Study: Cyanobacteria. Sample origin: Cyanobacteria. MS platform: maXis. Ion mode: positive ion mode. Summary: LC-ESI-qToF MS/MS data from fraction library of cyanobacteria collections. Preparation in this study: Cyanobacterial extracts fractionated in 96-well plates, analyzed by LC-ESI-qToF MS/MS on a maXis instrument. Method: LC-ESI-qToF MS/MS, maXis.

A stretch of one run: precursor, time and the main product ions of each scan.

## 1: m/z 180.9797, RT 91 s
95.9772 7
97.9686 18
101.0036 100
101.9965 5
103.0002 12
112.9579 5
113.9682 6
116.0053 9
118.9999 6
122.9843 6
123.9929 9
131.9926 8
133.9087 6
134.9531 6
134.9887 6
139.9640 6
140.0158 8
141.0071 8
141.9592 16
143.9908 5
144.9909 6
152.9962 5
159.9699 7
162.9750 23
163.1080 6
163.9403 5
166.1110 6
177.9852 9
179.0756 8
179.1464 12
180.9797 6

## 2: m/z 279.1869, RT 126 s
95.0855 75
134.9379 64
135.0558 84
141.9584 76
164.9663 80
177.9162 93
179.9636 69
180.9529 65
182.9477 91
185.9346 69
195.1932 95
195.9141 73
198.9540 69
201.0172 80
205.0899 82
206.9267 76
210.9979 65
223.0656 64
226.9797 100
227.8878 85
231.0066 71
231.9431 80
233.9655 69
234.0112 76
235.1696 82
241.9603 69
243.2282 64
245.0756 69
260.9732 93
262.1385 78
277.1483 85
277.2080 78
277.2312 67

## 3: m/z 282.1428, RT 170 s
109.0997 30
147.0806 38
147.1203 36
151.0650 36
163.1065 30
164.0767 30
174.0949 30
180.0566 30
182.0518 34
189.0573 40
190.0520 30
194.0949 92
205.0893 30
207.1010 42
208.1160 67
210.0921 32
212.0712 31
213.0753 31
220.1118 34
222.1217 32
223.1402 36
236.1054 58
249.1086 36
251.1222 47
252.1337 32
254.1514 41
263.1250 70
264.1391 100
265.1407 72
267.1182 43
268.0909 30
275.0772 32
279.1924 35
280.1236 78
280.1898 55
280.2657 30

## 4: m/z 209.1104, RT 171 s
105.0719 8
109.0267 7
109.1030 14
114.1283 7
121.0712 7
123.0414 7
123.0823 8
123.1253 7
125.9863 7
133.1011 7
142.0316 16
147.0806 7
147.1410 8
148.0647 7
148.1301 10
151.0683 7
157.0465 10
160.0363 7
161.1435 8
162.9729 8
164.0469 7
168.0969 7
174.0635 7
178.0512 8
180.0113 8
185.0071 7
185.0585 8
189.0874 7
190.1289 8
191.1006 11
192.0714 7
194.0099 7
201.9942 7
207.1267 7
207.1754 7
209.1140 100

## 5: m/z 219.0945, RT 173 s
91.0512 7
98.9736 11
100.0039 6
100.9336 5
121.0624 5
121.0968 5
123.0502 6
125.0542 6
126.9756 5
133.0712 7
134.9598 14
135.1225 7
143.0009 5
146.0228 5
149.1006 6
154.9657 7
155.1073 5
156.9841 5
160.0337 6
160.9212 5
165.1040 5
166.0464 5
168.0117 5
170.0196 5
170.0508 6
171.0593 5
175.1443 5
177.0381 6
177.1255 6
178.9411 6
192.0437 10
197.0099 6
199.1135 6
209.1309 6
217.1043 7
219.0977 100

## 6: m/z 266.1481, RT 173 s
44.9325 12
138.9716 12
151.0729 26
157.0513 13
163.1050 12
166.0516 12
168.0581 13
182.0973 62
184.0877 12
185.0964 12
188.1061 13
189.0600 16
190.9971 13
191.1484 14
192.0808 17
194.0949 41
195.1056 12
199.0938 12
201.0476 12
207.1037 18
220.1119 25
223.0620 12
223.0947 20
223.1350 14
227.0378 13
233.1159 12
236.1476 16
238.1574 26
240.1395 13
243.0910 12
248.1422 100
249.1449 32
251.1271 13
254.0926 17
259.2551 17
264.1342 18

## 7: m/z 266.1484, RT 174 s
52.0160 9
133.1042 8
140.0320 8
147.0807 8
149.0983 8
153.0122 8
153.1402 9
159.0433 10
162.1052 10
167.0697 21
173.0971 9
181.0883 37
182.0982 26
183.0936 8
186.9533 9
189.0900 9
193.0870 10
194.0953 24
195.1015 23
196.1058 10
197.1093 8
203.1081 14
206.0976 15
207.1006 9
208.1116 14
210.0910 12
220.1084 12
221.1084 15
230.1086 8
234.1264 9
246.1281 14
248.1432 100
249.0796 16
249.1442 25
250.1525 13
264.1306 37

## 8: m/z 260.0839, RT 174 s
79.0619 7
105.0736 14
119.0865 7
129.0181 7
134.0259 9
135.1180 9
135.9591 8
137.0451 7
138.9718 8
155.1096 10
163.0416 7
166.1646 9
173.0933 7
180.0567 8
181.9526 7
186.0963 7
189.0875 13
190.1729 10
191.0189 7
191.0467 8
191.1073 7
197.0324 9
199.1418 8
202.0311 8
202.9941 8
217.0597 10
219.0642 7
219.0991 100
220.0503 7
220.0991 14
222.0698 9
223.1275 7
228.0622 45
229.0625 14
237.1090 32
245.1487 8

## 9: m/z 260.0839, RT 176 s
110.1055 4
133.1082 6
172.1025 4
177.1311 4
179.9635 4
219.0983 100
220.1039 14
221.0981 8
227.0614 4
228.0613 44
229.0746 13
230.0743 6
233.0863 4
236.9375 4
237.0350 5
237.1091 20
241.8982 5

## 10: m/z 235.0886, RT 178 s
97.0276 45
109.0637 22
111.0435 58
122.0984 22
123.0393 25
125.0276 28
135.0987 28
136.0520 27
141.0522 37
143.0697 44
144.0503 28
144.0766 22
146.0800 30
151.0766 22
151.1102 25
157.0521 51
158.1136 29
159.0384 25
161.0982 22
171.0635 100
172.0700 26
176.9959 26
179.1126 32
181.0858 23
183.9093 22
184.1069 23
186.1216 26
196.0420 40
197.1154 25
201.0395 23
202.0425 23
204.0733 22
206.0856 24
218.1315 30
219.0950 48
223.0623 22

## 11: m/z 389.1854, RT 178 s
50.0257 9
109.1012 14
122.0764 9
132.9016 9
135.1131 11
167.1153 9
171.1376 10
179.1064 14
183.0255 9
189.1314 9
193.0838 100
197.1146 23
198.1853 9
209.1170 14
219.0987 17
223.0236 14
229.0471 9
240.1892 9
245.1033 9
251.0726 9
261.1431 9
264.1334 18
269.1427 10
272.1147 9
273.1334 10
295.1072 14
301.1038 10
311.1090 13
313.0908 9
320.1744 11
353.1602 9
355.1191 13
377.2072 9
387.1751 29
387.2367 19
389.1896 85

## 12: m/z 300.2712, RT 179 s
108.0889 17
119.0865 18
121.1041 18
135.0054 17
138.0910 20
138.9648 17
146.0639 16
154.0579 17
156.0903 21
161.0968 44
169.1437 20
176.1178 16
194.1138 19
205.0981 19
215.0207 19
219.1004 100
220.1029 84
220.1301 20
221.1108 35
223.0952 39
239.1077 25
241.0910 19
243.1037 18
244.1257 16
249.2525 18
252.1201 18
253.1261 18
260.1133 19
261.1386 21
261.1818 17
271.1108 18
277.1048 17
284.0780 20
289.0829 18
298.1271 27
298.1581 17

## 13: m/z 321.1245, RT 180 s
107.0505 11
123.0591 12
139.0721 17
143.0867 11
149.0943 11
150.0915 10
161.0956 11
162.9731 30
164.0750 10
167.0739 22
179.1039 9
180.9836 11
207.1364 12
215.1435 10
220.1165 15
229.1193 10
233.1141 10
240.9860 12
241.0984 9
243.1302 10
244.0216 9
245.1174 9
259.0035 12
259.1688 10
261.1143 12
261.1470 30
269.0631 12
281.0752 10
299.0839 15
301.1838 11
305.1776 11
319.1153 22
319.1509 31
319.1848 20
319.2296 10
321.1291 100

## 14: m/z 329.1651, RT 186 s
93.0725 7
94.0621 8
133.0415 8
133.0680 7
137.0587 9
147.1136 9
153.0688 6
157.1014 11
165.0197 7
177.0487 7
181.0650 7
185.0667 9
189.0902 7
201.0647 8
203.0536 7
209.1315 11
213.1237 10
215.0702 7
229.1012 14
235.1629 6
240.0872 6
249.1392 7
250.1833 7
255.1185 7
268.1888 9
269.1535 12
270.1482 12
271.1675 16
272.0980 7
279.1309 7
287.1165 9
289.1166 7
304.2234 7
307.1360 7
323.1083 7
327.1552 100

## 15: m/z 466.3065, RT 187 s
109.1012 18
130.0715 13
143.0820 12
162.0570 11
187.0050 13
189.1276 12
191.1402 14
237.0499 11
301.0725 20
308.1205 12
309.0820 13
319.2423 16
321.1663 12
325.1424 11
337.2499 19
338.2522 16
349.1244 16
351.1430 18
368.1232 13
370.1614 12
383.7868 13
385.1605 15
390.2631 14
409.1556 21
412.2845 100
413.2857 64
430.2943 59
431.3008 24
436.2496 12
448.3122 22
449.3038 18
463.1929 24
463.2255 18
464.2196 15
464.2507 17
466.3082 24

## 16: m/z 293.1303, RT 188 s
97.1055 7
107.0877 7
121.1020 7
135.0858 7
151.1151 7
155.0379 9
167.0356 6
167.1071 12
169.0352 8
173.0935 9
174.0926 8
179.0701 6
185.0074 7
191.0854 7
212.0746 7
215.0618 8
215.1454 9
216.0963 7
227.1805 7
231.1168 14
233.1774 8
235.0717 7
235.1694 8
239.1602 9
247.1424 8
268.1207 7
269.0634 7
270.1190 7
275.1240 7
275.2010 13
283.1195 7
285.9041 7
291.1244 15
291.1501 11
291.1873 12
293.1342 100

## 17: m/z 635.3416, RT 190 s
289.1430 5
327.1556 11
329.1726 100
330.1761 26
331.1769 10
504.2493 8

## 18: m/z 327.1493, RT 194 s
110.0678 37
111.9846 32
119.0844 31
133.0962 65
136.0822 34
144.0916 37
151.0751 40
157.1015 43
158.9932 31
162.9740 34
163.0620 37
167.1101 41
171.1142 40
184.8421 40
185.0352 35
189.1269 36
196.1144 34
217.1067 39
221.1164 32
221.1579 31
233.1317 31
237.1849 44
242.1209 44
247.1203 34
250.1331 37
256.1277 33
261.0757 50
263.1315 34
265.1143 36
277.0883 35
277.1181 34
287.1100 34
291.0966 36
294.1813 32
294.2794 45
325.0900 100

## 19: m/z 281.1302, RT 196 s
105.0705 48
107.0876 30
130.0761 32
133.1082 26
135.0857 29
149.0522 28
157.1016 27
159.0911 26
160.0465 29
162.9731 29
163.0722 34
164.0089 29
165.0275 25
167.9448 30
173.0303 27
177.0913 29
190.0852 25
191.0991 40
195.0678 27
203.0016 25
203.0368 25
203.1040 32
205.1095 29
205.1580 30
215.0821 31
221.0099 27
221.0789 32
223.0910 27
223.1319 36
223.2496 29
239.0797 31
241.0815 28
241.1155 27
244.1351 35
261.1883 31
279.1920 100

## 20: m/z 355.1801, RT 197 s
98.9896 32
109.0263 35
109.0990 52
135.0788 47
137.1081 37
142.1230 31
175.1130 33
184.0880 35
191.1085 35
209.0564 35
217.1215 31
231.0305 35
238.0932 35
245.1002 45
246.1046 31
256.1945 32
257.2086 32
279.1279 32
279.1879 91
284.1401 39
289.1411 100
291.0865 37
296.1590 47
298.1479 31
310.1014 34
311.1854 31
315.1408 34
316.1486 37
327.1317 31
335.1520 44
335.2561 32
337.1667 34
338.2584 37
353.1209 61
353.1862 57
353.2252 93

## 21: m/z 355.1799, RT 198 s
105.0033 28
105.0703 58
109.1045 39
123.0836 32
137.0951 40
143.0899 27
145.0968 27
171.0285 28
198.0762 38
201.0930 39
203.0030 28
206.0972 29
211.1250 30
216.9428 27
217.1282 32
223.1279 30
224.1280 47
239.0984 28
246.1579 43
258.1059 27
271.1205 45
277.0985 34
279.1894 100
280.1594 33
286.0692 28
294.1202 28
294.9640 30
295.1058 33
295.1394 35
313.1738 55
337.1841 29
338.1610 32
341.1567 30
353.1284 52
353.1695 39
353.2250 59

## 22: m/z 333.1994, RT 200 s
95.0591 14
98.0336 8
107.0841 9
109.1007 100
110.1051 24
120.0552 15
127.1116 24
135.0807 21
137.0949 17
155.1078 17
155.1371 8
161.0963 14
162.1055 9
163.0723 26
165.0584 9
165.0967 11
171.1284 8
177.0915 9
179.1091 25
182.0764 9
183.1200 9
203.1477 10
204.0906 10
229.1529 9
243.0606 11
251.0756 10
257.1067 9
258.1133 11
264.1499 9
275.1231 12
294.7726 10
297.1879 16
302.1135 12
306.2061 8
315.1921 21
331.1771 22

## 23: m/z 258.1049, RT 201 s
109.0969 68
135.1150 66
137.1134 61
143.9906 39
147.1146 48
149.1397 42
153.0911 44
155.0925 41
160.0440 39
162.0394 42
162.9746 45
163.1527 39
165.1694 50
166.0737 49
170.9476 40
175.0799 46
178.9957 39
179.1180 39
179.9634 41
181.0866 42
181.1191 72
182.0440 46
188.0600 43
189.0411 50
189.1619 50
197.9838 44
200.1036 41
201.0903 53
208.0920 50
210.1023 41
214.1199 50
217.0833 50
219.0973 100
219.1232 41
235.0960 41
256.2680 66

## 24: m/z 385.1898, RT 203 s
109.1025 17
137.1018 10
148.0816 9
163.0669 10
173.0958 14
175.0351 18
179.1020 13
181.0997 17
187.1057 9
197.1134 17
202.0593 10
207.1181 10
211.0725 11
223.1293 16
232.0993 10
253.1924 10
263.1087 10
273.1101 11
289.1114 10
305.1349 100
306.0872 12
306.1378 36
309.1659 10
323.1118 10
325.0861 11
342.6649 10
347.1598 10
347.1867 15
350.1552 10
355.2125 11
363.6611 11
367.2227 13
368.2249 13
369.1559 15
383.2043 18
383.2942 17

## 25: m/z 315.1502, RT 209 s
101.0037 8
109.1017 7
109.9760 7
121.0624 12
129.0702 7
130.0738 8
139.1033 6
147.1170 6
161.0982 6
167.1050 6
178.0753 6
180.9848 9
187.1113 7
193.0331 10
211.1067 6
211.1768 6
215.1404 15
219.0348 6
233.1517 9
235.1388 9
235.1743 11
239.1057 7
255.1387 9
257.1437 7
263.1703 7
268.9033 6
273.1423 9
278.1143 7
283.1711 7
284.2137 6
286.1766 7
295.1209 11
312.1748 7
313.0932 8
313.1770 100
313.2338 7

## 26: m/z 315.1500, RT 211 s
105.0735 32
121.0579 18
133.0045 20
134.0764 21
163.1100 19
169.0994 22
171.0435 21
171.1181 23
178.0165 18
193.0365 58
194.0323 22
195.0924 19
212.2044 21
215.1399 20
216.0576 18
219.1021 19
220.1552 18
222.1145 20
238.1487 19
238.9626 19
244.1195 18
245.1308 21
246.1133 21
255.1354 23
257.1306 18
257.1512 18
259.1363 19
259.9155 25
267.0921 19
269.0585 23
273.2282 20
280.2632 33
281.2730 19
303.9176 19
313.1008 19
313.1768 100

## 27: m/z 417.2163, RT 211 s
112.9892 11
123.1207 11
131.0993 11
139.0748 12
143.0913 11
145.0598 10
154.0897 10
162.1911 10
175.1205 11
181.0969 13
183.0143 13
189.1255 10
192.0739 13
202.9541 12
205.1290 11
213.1303 12
221.0819 11
235.1351 10
245.0497 11
247.1636 13
255.1677 11
259.1620 11
264.0648 12
264.1037 11
280.9175 12
289.1433 11
325.1324 10
334.1618 11
373.1588 11
376.1742 11
385.7110 11
414.2726 12
415.1786 15
415.1943 27
415.5080 11
417.2224 100

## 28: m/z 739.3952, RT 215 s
149.1004 10
175.0757 11
179.1175 10
193.0543 10
205.1318 10
215.1457 10
223.0260 11
224.2046 9
227.1064 11
228.0836 12
231.0662 12
237.1077 13
285.7384 9
303.1927 11
310.1006 12
327.1524 12
341.1923 12
356.1842 9
359.1896 10
378.2848 11
379.2376 11
381.2033 100
382.2027 16
383.2079 12
385.2085 10
390.2664 10
440.6832 10
448.5100 10
453.2223 12
503.1040 11
566.2805 9
567.2329 10
571.2503 11
736.2893 9
737.3232 9
739.3952 19

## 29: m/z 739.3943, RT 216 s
125.0186 12
201.1212 10
203.1076 11
207.1325 9
215.1491 9
227.1037 10
232.0085 12
244.8944 10
263.0249 10
263.1217 10
281.1949 9
289.1437 9
292.1943 10
293.1477 11
315.1935 11
351.2139 9
358.1748 10
373.1557 10
381.2041 100
382.2043 32
383.2100 13
384.1574 9
393.1980 11
401.2466 17
427.0655 9
430.1353 10
431.1831 10
436.2538 10
461.1900 10
486.2133 9
489.3167 10
511.3170 9
555.0417 11
605.7367 10
627.0684 9
737.4794 10

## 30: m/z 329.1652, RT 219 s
109.0669 58
121.0998 66
125.0575 46
137.0871 31
149.0862 31
162.9832 40
163.1126 100
187.0786 39
191.0716 37
195.1206 34
203.1059 46
209.0333 32
209.1312 32
211.1479 40
217.1566 55
219.2146 32
221.1133 51
237.0869 33
244.0232 37
259.0728 35
261.0964 31
261.1208 40
270.9373 34
277.1811 43
284.1130 33
295.2762 46
295.8702 37
297.9005 31
309.2152 47
312.1657 34
312.2395 31
313.1687 52
319.1638 34
327.1556 90
327.1852 34
327.2221 52
